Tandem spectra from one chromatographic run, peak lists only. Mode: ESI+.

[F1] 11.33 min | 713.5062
# tall, over 30%
711.4796	713.5001
# medium, 10 to 30%
141.0540	391.2443	392.2412	467.2789	485.2840	695.4818	696.4832	709.4610	709.5752	710.4799
# short, up to 10%
122.0931	195.1732	204.1208	239.9580	292.2016	392.9082	419.2992	437.2310	483.2811	629.4879	646.4966	693.4902	694.4527	710.5853	710.6555	711.5708

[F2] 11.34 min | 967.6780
# tall, over 30%
967.6712
# short, up to 10%
133.0934	165.0902	226.9467	234.1970	242.9205	271.2140	273.0953	413.2489	414.2529	494.5561	495.5493	520.4569	565.4922	603.2156	681.5211	737.5189	742.8848	751.4694	760.4619	781.4198	879.0906	904.5519	927.5136	956.9220	963.6934	964.6479	965.7648

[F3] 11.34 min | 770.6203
# tall, over 30%
226.9552	227.9557	228.9665	634.8785	736.5958	767.5186	768.6283
# medium, 10 to 30%
158.9698	178.1025	271.1222	403.2522	403.2802	430.9174	474.3766	491.1553	519.2589	601.4717	634.8147	679.4237	687.4975	688.5185	689.5408	722.5911	737.0163	752.6287	756.5042	767.6302	768.5337

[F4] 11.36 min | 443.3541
# tall, over 30%
443.3498
# short, up to 10%
119.9542	159.0805	168.0701	169.1918	187.0927	254.0735	275.1105	294.3083	304.9739	312.7598	331.2359	346.7165	352.3648	353.2994	362.7438	391.3599	397.3435	399.2381	409.6887	417.3987	436.2874	440.2539	441.2961	441.3699	441.7706

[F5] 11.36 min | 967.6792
# tall, over 30%
967.6661
# short, up to 10%
226.9502	255.2300	256.2335	257.2379	264.2067	309.1904	370.1693	373.2197	378.9512	397.1412	408.2599	443.3407	476.3824	490.1728	509.8737	515.2131	526.3586	552.1831	765.6454	794.1963	798.4141	904.5830	933.6193	963.7073	964.6990	965.6537	965.6951

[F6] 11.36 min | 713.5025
# tall, over 30%
713.4963
# medium, 10 to 30%
391.2468	485.2885	647.4505	669.5336	695.4902	709.4617	709.5835	710.4701	710.5840	711.4774	711.5809	711.5938
# short, up to 10%
95.0830	125.0490	153.1672	209.0814	317.1784	317.2281	335.2032	362.9247	374.8363	537.3188	648.4015	693.4701	697.4838	710.6574	711.2744

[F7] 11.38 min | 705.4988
# tall, over 30%
705.4932
# medium, 10 to 30%
193.0469	277.1411
# short, up to 10%
163.0331	194.0492	223.0596	236.1477	249.1086	278.1444	307.1501	347.2551	379.1745	391.2447	393.2530	407.2419	419.2825	430.9115	433.3347	446.3457	459.2669	463.2660	477.2859	491.2936	533.3458	563.3547	687.4783	702.4973	703.4752

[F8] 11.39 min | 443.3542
# tall, over 30%
443.3487
# short, up to 10%
193.1188	198.8695	199.0717	228.1306	229.0665	275.1357	281.2335	301.7851	308.0056	308.8830	311.3468	324.0817	365.9620	373.1394	381.0584	381.2099	391.3662	392.1994	399.2465	399.2784	400.2573	412.2877	426.7256	434.1248	440.3923	441.2144	441.2995

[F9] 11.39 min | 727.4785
# tall, over 30%
727.4713
# medium, 10 to 30%
215.0271	299.1242	329.1306	599.3537	725.4961
# short, up to 10%
187.0337	241.1130	245.0351	273.1836	277.2161	315.1688	359.2180	391.2430	401.1566	413.2282	417.8792	419.2758	428.3305	455.3016	527.2948	528.3108	601.3653	627.4994	641.4793	687.4409	724.4185	724.5100

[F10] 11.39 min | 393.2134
# tall, over 30%
149.0232	161.0927	210.9362	226.9508	257.0582	262.0731	284.1850	294.2199	295.2654	327.3179	335.3275	354.3818	355.2665	363.1310	363.3359	374.2167	386.3330	390.2629	391.1929

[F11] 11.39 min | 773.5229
# tall, over 30%
773.5206
# medium, 10 to 30%
497.3076	500.3958	771.4875
# short, up to 10%
91.0551	157.1038	184.0742	203.0507	226.9512	236.1506	262.1955	313.2752	430.9181	475.3367	482.3762	498.3139	498.9173	514.3729	517.2758	518.2892	566.8978	687.5134	689.5328	755.4788	755.5177	769.5287	770.6101	771.6146

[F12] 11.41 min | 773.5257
# tall, over 30%
773.5157
# short, up to 10%
184.0741	226.9510	236.1479	313.2721	333.2323	362.9276	474.3718	497.3085	498.3154	498.8973	500.3942	514.3774	517.2755	518.2755	566.8860	634.8792	634.8963	640.4726	687.5090	688.5263	689.5361	702.8565	755.5103	770.6133	771.4859	771.6187	771.7030

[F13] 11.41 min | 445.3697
# tall, over 30%
445.3636
# medium, 10 to 30%
443.3482
# short, up to 10%
175.1456	183.0718	191.1790	199.0713	243.9424	250.7690	259.0591	267.1521	355.2640	377.1748	400.2518	413.7349	415.3579	442.3045	442.8843	443.1943	443.2885

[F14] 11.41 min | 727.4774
# tall, over 30%
163.0401	273.1119	391.2330	599.3543	601.3676	641.4797	654.5096	657.4321	685.4303	711.4811	712.4752	723.5480	724.4791	725.4940
# medium, 10 to 30%
119.0864	144.0225	215.0252	245.0379	285.0709	300.9001	363.1607	385.2885	606.0740	657.5197	686.4310	716.4842	724.6129	725.4475

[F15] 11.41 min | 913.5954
# tall, over 30%
494.5637	659.3687	773.5185	913.5882
# medium, 10 to 30%
111.9697	226.9490	556.2590	567.5105	774.5203	775.5338	911.6024
# short, up to 10%
129.0531	134.0728	158.9656	354.1489	363.9348	381.2597	459.3569	467.3940	480.5396	499.4428	503.2842	536.1658	657.3497	674.5565	743.4551	910.6701	911.7230

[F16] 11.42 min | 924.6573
# tall, over 30%
924.6458
# medium, 10 to 30%
494.5680	922.0096
# short, up to 10%
225.1221	226.9501	247.2015	253.1320	329.1057	377.9018	409.2294	410.8333	465.3567	477.2296	495.5696	503.4047	547.1946	573.3953	580.4080	621.8742	643.2473	707.4482	785.5930	837.9877	876.4084	921.5781	921.6876	922.5729	923.0310

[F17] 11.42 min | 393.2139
# tall, over 30%
393.2082
# medium, 10 to 30%
390.2816
# short, up to 10%
149.0255	158.9598	194.1625	211.2105	226.9803	254.2796	258.1566	271.8209	325.0707	346.1976	353.2244	390.2383	391.1908	391.2395	391.2758

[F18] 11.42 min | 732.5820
# tall, over 30%
599.3577	657.4335	728.4637	729.4824	730.5002	732.5766
# medium, 10 to 30%
193.0467	277.1440	299.1306	301.1394	391.2476	419.2724	445.2997	446.3371	495.5674	518.3144	566.8848	575.3515	600.3655	601.3625	602.3714	603.4012	658.4378	699.0099	699.5067	728.5345	728.6215	730.6008

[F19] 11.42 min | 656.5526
# tall, over 30%
656.5441
# medium, 10 to 30%
446.3445	653.4688	654.4244	654.4907
# short, up to 10%
123.0914	135.1118	147.1194	149.1294	164.1150	179.1907	194.9898	226.9474	229.1082	252.8851	285.1246	285.1683	400.2646	428.3333	443.2865	447.3495	567.3661	600.3111	611.5396	620.3713	653.4116	654.5340	654.9297

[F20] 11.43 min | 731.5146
# tall, over 30%
601.3690	657.4359	727.4631	728.4728	729.4880	731.5062
# medium, 10 to 30%
277.1385	307.1493	362.9221	375.1745	391.2474	419.2823	445.2825	476.2422	518.3213	598.3386	599.3536	600.3492	629.3998	641.4709	658.4403	698.4701	699.9750	711.4701	712.4706	727.9983	728.5376	729.5619

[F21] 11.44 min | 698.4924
# tall, over 30%
698.4835
# medium, 10 to 30%
141.0528	226.9516	354.1674	430.9099	566.8894	683.4875
# short, up to 10%
249.0978	254.0443	294.9429	299.2068	331.2242	337.2605	351.2067	362.9628	417.2594	423.2201	437.2898	522.6015	531.3643	570.3434	650.1545	673.0363	695.4606	695.9777	696.4053	696.5134	696.5530

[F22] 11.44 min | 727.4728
# tall, over 30%
597.3380	727.4647
# medium, 10 to 30%
229.0856	277.1417	413.2239	491.3116	598.3367	599.3425	601.3682	641.4866	685.4388	713.5039	723.4770	725.4970
# short, up to 10%
245.0341	301.2206	414.2231	423.3020	450.3067	592.8098	600.3470	603.3810	627.3909	627.4854	654.4934	711.4762	712.5247	724.5732

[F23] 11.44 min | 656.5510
# tall, over 30%
656.5448
# medium, 10 to 30%
221.1025	561.3766	653.4292	653.4721
# short, up to 10%
105.0684	149.0518	240.2229	252.2646	252.8909	260.1617	277.1653	328.2426	348.2329	355.2126	362.9248	388.8535	395.2624	398.2674	443.3023	472.8994	473.3712	483.2955	494.5700	570.8663	612.5527	653.8796	654.4214

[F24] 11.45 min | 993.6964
# tall, over 30%
158.9671	203.0314	204.0238	238.1268	303.1061	320.9495	337.2094	339.1382	365.2337	416.2274	425.4011	437.1472	489.4271	489.8807	495.4246	496.5904	528.3087	553.3655	615.5265	647.2752	647.3157	693.4388	766.8553	859.5294	990.6258	990.8059	991.2883	991.7960

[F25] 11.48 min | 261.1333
# tall, over 30%
261.1320
# short, up to 10%
67.0990	107.0691	109.0968	112.1382	161.9270	174.9559	187.0559	201.0897	201.9062	241.1465	247.1201	259.0739	259.1094	259.1529	259.2101

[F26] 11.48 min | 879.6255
# tall, over 30%
879.6180
# medium, 10 to 30%
877.5006
# short, up to 10%
117.0940	164.9229	226.9545	228.0520	311.8521	363.9271	371.1690	390.1753	390.2028	419.8416	430.9172	451.3217	461.1970	494.5741	503.3152	535.4332	559.3329	606.4756	675.2957	699.9961	767.9207	834.6606	875.5963	876.5400	877.6339	877.7377

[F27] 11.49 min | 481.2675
# tall, over 30%
130.1565	130.9866	246.1824	277.2552	297.1247	310.3215	325.2787	369.8932	397.4106	398.1330	417.1951	441.2975	478.4911	479.2645
# medium, 10 to 30%
217.1023	226.9521	262.2497	266.0244	278.1175	295.2955	311.1530	382.1656	433.3492	438.4739	452.4936	478.4127	479.3535	479.5103

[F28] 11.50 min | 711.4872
# tall, over 30%
708.5770	709.5790	711.4875
# medium, 10 to 30%
707.5573	709.4651
# short, up to 10%
144.9404	163.0305	169.1062	209.1042	218.1416	262.1143	301.1659	305.8640	391.2438	428.3349	448.3500	480.4565	483.2639	495.2616	498.3821	605.4084	663.1758	695.4752	696.4916	707.6838	708.4285	708.4617	708.9551

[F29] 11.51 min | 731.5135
# tall, over 30%
601.3740	728.4678	729.4901	731.5105
# medium, 10 to 30%
158.9600	175.1563	261.1053	362.9276	391.2440	407.1528	430.9095	494.5718	518.3120	521.3299	531.3660	559.3327	602.3758	603.3691	619.4093	627.4882	629.3912	630.4221	645.5800	713.4780	727.4590	727.5085	728.5347	729.6500

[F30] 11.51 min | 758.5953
# tall, over 30%
756.5164	758.5905
# medium, 10 to 30%
218.9393	236.1476	265.9664	354.3028	380.0408	459.2702	474.3728	475.3853	581.8575	589.3754	590.3730	658.6027	668.4172	696.4630	699.5126	736.6089	737.4894	737.6204	738.6174	754.6006	755.4492	755.5060	755.5585	755.6224	756.4730	756.6407

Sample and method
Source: Cyanobacteria
Acquired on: maXis
Preparation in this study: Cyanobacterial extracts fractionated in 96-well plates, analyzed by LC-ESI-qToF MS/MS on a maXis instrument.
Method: LC-ESI-qToF MS/MS, maXis
Dataset: Cyanobacteria
